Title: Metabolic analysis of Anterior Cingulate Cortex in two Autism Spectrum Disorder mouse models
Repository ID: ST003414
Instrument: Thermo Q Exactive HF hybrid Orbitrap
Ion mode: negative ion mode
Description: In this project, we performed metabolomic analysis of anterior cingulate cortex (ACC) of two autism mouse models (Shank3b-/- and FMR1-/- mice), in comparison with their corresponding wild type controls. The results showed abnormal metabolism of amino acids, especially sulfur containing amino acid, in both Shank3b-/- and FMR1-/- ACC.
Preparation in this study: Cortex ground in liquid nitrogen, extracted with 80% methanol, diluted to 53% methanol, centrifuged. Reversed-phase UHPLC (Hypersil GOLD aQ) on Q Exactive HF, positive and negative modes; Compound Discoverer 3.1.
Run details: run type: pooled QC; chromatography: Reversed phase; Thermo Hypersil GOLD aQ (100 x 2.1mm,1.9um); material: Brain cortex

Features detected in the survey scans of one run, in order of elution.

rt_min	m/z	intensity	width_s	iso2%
15.25	581.2188	3.7e5	6	-
15.25	1091.9880	3.2e5	8	-
15.25	299.2597	2.9e5	11	-
15.25	376.2361	2.5e5	12	-
15.25	464.2509	2.2e5	10	-
15.25	301.2380	1.9e5	8	-
15.25	834.5847	1.7e5	8	-
15.25	846.6248	1.3e5	10	-
15.25	238.0380	1.3e5	18	-
15.25	710.5606	1.2e5	9	-
15.27	546.2830	1.3e6	7	-
15.27	511.3055	1.3e6	7	-
15.27	580.3271	7.8e5	6	-
15.27	640.2421	7.6e5	8	-
15.27	131.0756	5.1e5	8	-
15.27	152.9963	4.2e5	8	-
15.27	487.2545	3.6e5	12	-
15.27	568.2687	3.4e5	15	-
15.27	624.2266	3.1e5	6	-
15.27	239.2386	3.0e5	4	-
15.27	430.1588	2.8e5	10	-
15.27	244.2196	2.8e5	10	-
15.27	666.3639	2.2e5	6	-
15.27	131.0788	2.2e5	8	-
15.27	462.2552	2.2e5	10	-
15.27	805.5807	2.0e5	9	-
15.27	580.2193	1.9e5	6	-
15.27	725.3905	1.9e5	5	-
15.27	760.4901	1.7e5	5	-
15.27	338.2170	1.6e5	5	-
15.27	386.1520	1.6e5	9	-
15.27	304.0530	1.5e5	12	-
15.27	131.3265	1.4e5	5	-
15.27	433.3334	1.2e5	5	-
15.27	692.4159	1.2e5	13	-
15.27	812.5109	1.2e5	12	-
15.27	723.3732	1.1e5	8	-
15.27	892.6103	1.1e5	9	-
15.29	118.9246	8.5e5	15	-
15.29	506.3267	5.3e5	6	-
15.29	204.9428	5.0e5	16	-
15.29	161.9360	4.2e5	16	-
15.29	1047.6666	4.0e5	4	-
15.29	165.0414	3.7e5	6	-
15.29	149.0101	3.2e5	6	-
15.29	373.2967	3.1e5	4	-
15.29	421.2398	3.1e5	10	-
15.29	407.1904	2.2e5	5	-
15.29	636.3539	2.1e5	13	-
15.29	243.9585	1.9e5	12	-
15.29	143.9255	1.5e5	12	-
15.29	341.1467	1.4e5	7	-
15.29	313.0792	1.4e5	8	-
15.29	118.9272	1.4e5	55	-
15.29	203.0353	1.2e5	16	-
15.29	458.2601	1.1e5	9	-
15.30	568.3633	9.3e5	5	-
15.30	744.5577	8.9e5	12	11
15.30	305.0496	4.4e5	13	-
15.30	558.3349	3.1e5	6	40
15.30	145.5952	2.9e5	5	-
15.30	736.4069	2.8e5	9	-
15.30	664.3824	2.5e5	5	-
15.30	413.2900	1.9e5	6	-
15.30	522.3578	1.9e5	6	-
15.30	519.2714	1.8e5	6	-
15.30	459.2540	1.7e5	10	-
15.30	275.0580	1.7e5	12	-
15.30	208.9220	1.7e5	19	-
15.30	650.3331	1.7e5	7	-
15.30	435.1341	1.4e5	13	-
15.30	636.3875	1.2e5	6	-
15.30	632.3934	1.2e5	4	-
15.32	804.5781	3.3e5	9	-
15.32	654.3099	2.9e5	6	-
15.32	463.2847	2.8e5	5	-
15.32	203.9464	2.7e5	14	-
15.32	148.0283	2.0e5	14	-
15.32	386.3285	1.8e5	5	-
15.32	326.3071	1.3e5	4	-
15.32	145.5989	1.3e5	4	-
15.32	119.9247	1.2e5	13	-
15.33	508.3075	2.8e5	7	-
15.33	634.3381	2.4e5	9	-
15.35	590.3482	1.6e5	12	-
15.35	647.3317	1.4e5	11	-
15.35	888.5634	1.1e5	14	-
15.36	453.2903	1.1e6	8	-
15.38	407.3542	7.6e5	7	-
15.38	810.5076	1.9e5	4	-
15.38	936.5777	1.6e5	9	-
15.38	115.9249	1.3e5	15	-
15.40	399.3125	8.8e5	5	-
15.40	265.2542	8.6e5	5	-
15.40	282.2808	2.5e5	5	-
15.40	297.2808	1.5e5	5	-
15.40	322.1958	1.3e5	20	-
15.41	443.2487	1.1e6	6	-
15.41	497.3167	5.9e5	7	-
15.41	665.3950	2.6e5	13	-
15.41	115.8994	2.0e5	18	-
15.41	911.6148	1.9e5	9	-
15.41	585.1988	1.9e5	10	-
15.41	489.3769	1.5e5	7	-
15.41	550.3164	1.3e5	7	-
15.43	593.4111	8.1e5	15	17
15.43	757.3348	7.4e5	11	34
15.43	608.3960	4.7e5	6	-
15.43	485.2743	3.8e5	9	-
15.43	541.3429	3.2e5	7	-
15.43	115.9230	2.6e5	18	-
15.43	455.2517	2.5e5	16	-
15.43	610.5422	2.3e5	8	-
15.43	340.2325	2.3e5	9	-
15.43	586.3776	1.8e5	7	-
15.43	600.5137	1.7e5	8	-
15.43	854.5212	1.6e5	18	-
15.43	586.2013	1.4e5	9	-
15.43	635.4575	1.3e5	9	-
15.43	151.8572	1.2e5	18	-
15.43	363.2400	1.2e5	9	-
15.43	501.1840	1.1e5	10	-
15.43	590.5343	1.1e5	6	-
15.44	564.5374	1.4e6	8	9
15.44	394.2341	2.8e5	16	-
15.44	696.4898	2.3e5	9	-
15.44	423.2615	1.8e5	19	-
15.44	451.2552	1.7e5	16	-
15.44	529.2814	1.6e5	10	-
15.44	629.3906	1.5e5	6	-
15.44	183.0304	1.2e5	11	-
15.44	260.9565	1.2e5	17	-
15.46	878.5003	3.3e5	23	-
15.46	302.2893	3.0e5	7	-
15.46	890.4665	2.9e5	9	-
15.46	115.8982	2.2e5	42	-
15.46	131.9448	2.2e5	85	-
15.46	888.5369	2.0e5	5	-
15.46	713.3789	1.3e5	6	-
15.46	392.2352	1.3e5	18	-
15.46	666.3968	1.3e5	8	-
15.47	429.3401	5.7e5	5	-
15.47	457.2277	3.5e5	4	-
15.47	401.3083	3.4e5	4	-
15.47	848.8096	2.9e5	8	-
15.47	471.3123	2.9e5	4	-
15.47	349.2428	2.1e5	4	-
15.47	483.2232	2.1e5	4	-
15.47	564.3318	1.6e5	6	-
15.47	642.4002	1.2e5	8	-
15.49	403.3054	6.8e5	7	-
15.49	466.3310	3.7e5	5	-
15.49	439.2380	1.9e5	13	-
15.49	723.4183	1.8e5	13	-
15.51	983.0344	4.4e5	4	-
15.51	281.5959	4.4e5	6	-
15.51	284.9477	3.8e5	7	-
15.51	898.5098	2.7e5	19	-
15.51	351.2520	2.1e5	7	-
15.51	368.3170	1.9e5	3	-
15.51	746.3731	1.9e5	85	-
15.51	197.6357	1.8e5	7	-
15.51	736.4931	1.8e5	4	-
15.51	910.5541	1.5e5	15	-
15.51	437.1984	1.4e5	6	-
15.52	909.6557	1.2e6	6	49
15.52	460.2257	4.7e5	7	-
15.52	381.2623	4.1e5	7	-
15.52	416.2851	2.6e5	5	-
15.52	387.2963	2.2e5	7	-
15.52	684.4763	2.2e5	7	-
15.52	280.2374	2.0e5	13	-
15.52	426.2088	1.6e5	7	-
15.53	677.5055	1.3e6	6	22
15.53	302.2930	7.7e5	5	-
15.53	344.2862	7.6e5	6	-
15.53	605.4650	5.9e5	6	-
15.53	459.2277	5.6e5	7	-
15.53	571.4951	4.7e5	8	-
15.53	381.1594	4.4e5	6	-
15.53	393.2684	3.8e5	5	-
15.53	417.2817	3.5e5	6	-
15.53	402.3091	3.4e5	7	-
15.53	923.6693	3.0e5	5	-
15.53	461.2237	3.0e5	7	-
15.53	721.5047	3.0e5	8	-
15.53	1096.7916	2.9e5	6	-
15.53	297.0473	2.4e5	10	-
15.53	329.2711	2.4e5	6	-
15.53	368.2629	2.1e5	3	-
15.53	701.4197	1.9e5	13	-
15.53	341.2231	1.8e5	8	-
15.53	105.0176	1.7e5	8	-
15.53	777.3416	1.6e5	10	-
15.53	765.3251	1.3e5	47	-
15.53	698.4235	1.3e5	11	-
15.53	830.5195	1.3e5	11	-
15.53	207.0314	1.2e5	84	-
15.55	281.6050	6.0e5	5	-
15.55	284.9382	5.8e5	5	-
15.55	367.3590	5.2e5	13	-
15.55	591.4126	2.2e5	12	-
15.55	274.9727	1.9e5	23	-
15.55	459.1376	1.9e5	25	-
15.55	636.3893	1.8e5	9	-
15.55	117.9254	1.8e5	18	-
15.55	810.4931	1.1e5	9	-
15.56	284.7076	4.1e5	6	-
15.56	804.6142	4.0e5	13	-
15.56	281.8318	3.9e5	6	-
15.56	863.5659	2.8e5	12	-
15.56	135.8952	1.7e5	84	-
15.56	474.1543	1.7e5	72	-
15.56	854.5930	1.3e5	14	-
15.56	101.9245	1.3e5	44	-
15.57	113.9266	5.9e5	68	-
15.57	622.3733	1.5e5	6	-
15.58	383.1901	5.7e5	7	-
15.58	163.8408	2.2e5	17	-
15.58	909.5526	1.9e5	9	-
15.58	115.9446	1.7e5	33	-
15.58	844.6033	1.2e5	13	-
15.58	206.9814	1.1e5	75	-
15.61	786.5059	2.6e5	5	-
15.61	115.9230	1.8e5	8	-
15.61	218.9586	1.6e5	34	-
15.61	115.8996	1.5e5	6	-
15.61	229.9429	1.4e5	16	-
15.61	217.8543	1.3e5	15	-
15.62	912.5759	6.0e5	9	29
15.62	343.1410	3.4e5	16	-
15.62	862.5633	2.5e5	10	-
15.62	165.8378	2.1e5	20	-
15.62	243.9585	1.6e5	15	-
15.62	488.2511	1.2e5	28	-
15.64	745.3712	3.1e5	86	-
15.64	764.3288	1.7e5	29	-
15.65	409.2063	4.4e5	6	-
15.65	415.3053	3.6e5	7	-
15.65	391.2840	3.6e5	6	-
15.65	311.2965	3.3e5	7	-
15.65	363.2892	2.1e5	6	-
15.65	848.5690	1.9e5	10	-
15.65	230.9393	1.8e5	15	-
15.65	244.9549	1.8e5	15	-
15.65	857.6933	1.4e5	7	-
15.65	371.2978	1.3e5	5	-
15.65	855.5028	1.2e5	14	-
15.67	736.5758	2.9e5	10	-
15.67	414.3090	2.0e5	6	-
15.67	794.5010	1.9e5	10	-
15.67	208.9220	1.4e5	31	-
15.69	427.3229	3.2e5	7	-
15.69	817.6463	1.5e5	12	-
15.69	687.3522	1.1e5	59	-
15.70	773.5881	1.6e5	7	-
15.72	763.3273	2.7e5	48	-
15.73	856.5117	3.3e5	35	-
15.73	814.5258	1.6e5	13	-
15.73	724.5316	1.5e5	11	-
15.73	1064.0319	1.3e5	45	-
15.75	304.0532	1.4e5	31	-
15.76	393.2692	1.2e5	4	-
15.78	800.9363	2.9e5	18	-
15.78	799.6520	1.7e5	14	-
15.78	950.4726	1.6e5	27	-
15.78	896.5684	1.2e5	18	-
15.80	267.2697	2.2e5	5	-
15.80	858.6686	1.7e5	12	-
15.81	401.3281	2.2e5	6	-
15.81	381.3171	1.6e5	4	-
15.81	715.5772	1.2e5	14	-
15.81	861.5484	1.1e5	22	-
15.83	297.2806	1.2e6	11	-
15.83	335.2964	1.1e6	7	-
15.83	805.6118	4.6e5	13	-
15.83	866.4674	2.8e5	9	-
15.83	770.9256	2.5e5	18	-
15.83	933.5399	1.4e5	20	-
15.83	779.9317	1.3e5	10	-
15.84	747.5218	9.8e5	22	-
15.84	838.5653	5.3e5	24	-
15.84	644.5042	4.8e5	11	-
15.84	798.6490	3.6e5	14	-
15.84	115.9232	2.1e5	17	-
15.84	775.5991	1.7e5	11	-
15.84	846.5530	1.5e5	9	-
15.86	951.4715	4.1e5	28	-
15.86	822.6161	2.5e5	30	-
15.86	801.9394	1.5e5	19	-
15.86	830.5933	1.4e5	19	-
15.88	779.5657	3.2e5	13	-
15.88	1256.9321	1.7e5	6	-
15.88	725.3088	1.4e5	33	-
15.88	752.5637	1.1e5	15	-
15.89	874.5819	1.8e5	17	-
15.89	890.5779	1.5e5	13	-
15.89	435.1341	1.4e5	31	-
15.89	812.5092	1.3e5	6	-
15.91	864.5058	2.6e5	14	29
15.91	732.5574	2.6e5	14	-
15.91	952.4721	2.4e5	28	-
15.91	198.1446	2.3e5	14	-
15.92	647.4675	7.2e5	14	10
15.92	718.5411	4.0e5	13	-
15.92	906.5721	1.5e5	13	-
15.92	842.5554	1.3e5	13	-
15.94	788.5475	8.0e5	34	-
15.94	778.5623	7.0e5	15	-
15.94	1091.9906	4.6e5	40	-
15.94	708.3509	1.9e5	34	-
15.94	610.4012	1.3e5	50	-
15.94	431.2191	1.2e5	28	-
15.96	768.5338	3.0e5	7	-
15.96	323.2962	2.9e5	8	-
15.96	1063.5305	2.0e5	44	-
15.96	733.5605	1.2e5	13	-
15.97	760.5168	3.8e5	27	-
15.97	908.6059	3.0e5	10	-
15.97	647.3314	2.9e5	30	-
15.97	445.2407	1.6e5	30	-
15.99	888.6263	3.5e5	29	21
15.99	872.5686	1.7e5	10	-
15.99	880.5040	1.3e5	30	-
15.99	878.5958	1.1e5	9	-
16.00	239.0602	3.6e5	33	-
16.00	444.2440	2.0e5	30	-
16.02	1090.9889	2.6e5	41	-
16.02	361.3121	1.9e5	8	-
16.02	1092.9924	1.7e5	41	-
16.02	370.2794	1.3e5	9	-
16.04	931.9985	2.4e5	47	-
16.04	708.6851	1.8e5	43	-
16.04	1112.9949	1.3e5	38	-
16.04	174.9345	1.2e5	71	-
16.05	896.6427	1.5e5	15	-
16.07	396.3489	1.9e5	6	-
16.07	115.8995	1.3e5	6	-
16.07	932.5001	1.3e5	32	-
16.08	465.3079	2.2e5	41	-
16.08	739.3957	1.2e5	32	-
16.08	984.5494	1.1e5	47	-
16.10	414.1876	3.3e5	55	-
16.10	723.4184	1.6e5	19	49
16.12	627.3830	5.9e5	68	-
16.12	415.1819	1.3e5	33	-
16.12	756.4890	1.1e5	18	-
16.13	744.5572	7.5e5	14	12
16.13	605.4285	6.7e5	46	-
16.13	758.5726	5.6e5	14	13
16.13	794.5488	5.3e5	19	-
16.13	204.6482	4.9e5	14	-
16.13	810.5316	3.8e5	32	-
16.13	900.5983	3.4e5	19	-
16.13	797.5352	3.2e5	16	32
16.13	864.5780	3.2e5	9	-
16.13	932.5871	3.0e5	18	-
16.13	661.3597	2.8e5	30	53
16.13	204.8992	2.4e5	13	-
16.13	665.3952	2.2e5	30	39
16.13	182.9791	1.9e5	74	-
16.13	856.6092	1.9e5	16	-
16.13	204.6544	1.9e5	12	-
16.13	115.9230	1.8e5	44	-
16.13	604.4316	1.8e5	46	-
16.13	501.1842	1.7e5	31	-
16.13	200.9897	1.6e5	79	-
16.13	868.5737	1.4e5	7	-
16.13	917.5913	1.3e5	21	-
16.13	778.5077	1.2e5	23	-
16.13	994.5540	1.1e5	4	-
16.15	427.2018	1.2e6	36	11
16.15	699.4989	6.9e5	18	-
16.15	757.3349	6.1e5	33	-
16.15	851.5956	6.1e5	21	-
16.15	699.4197	5.3e5	49	-
16.15	561.4208	4.5e5	41	-
16.15	349.2242	4.3e5	43	-
16.15	890.5253	3.5e5	19	28
16.15	853.5965	2.5e5	23	-
16.15	822.5322	2.3e5	9	-
16.15	671.3882	2.3e5	54	-
16.15	732.4956	2.2e5	12	-
16.15	759.3358	2.2e5	32	-
16.15	168.9635	2.1e5	56	-
16.15	713.3789	1.8e5	40	-
16.15	728.5267	1.7e5	16	-
16.15	591.4134	1.7e5	44	-
16.15	260.9565	1.5e5	64	-
16.15	679.4088	1.3e5	21	-
16.15	441.2173	1.2e5	35	-
16.15	757.4435	1.2e5	37	-
16.15	759.3899	1.2e5	51	-
16.15	457.2346	1.1e5	32	-
16.16	593.4110	9.5e5	20	17
16.16	337.2043	6.5e5	46	-
16.16	699.3660	5.3e5	73	37
16.16	653.4133	2.8e5	45	-
16.16	818.6643	2.1e5	13	-
16.16	755.4859	1.9e5	22	-
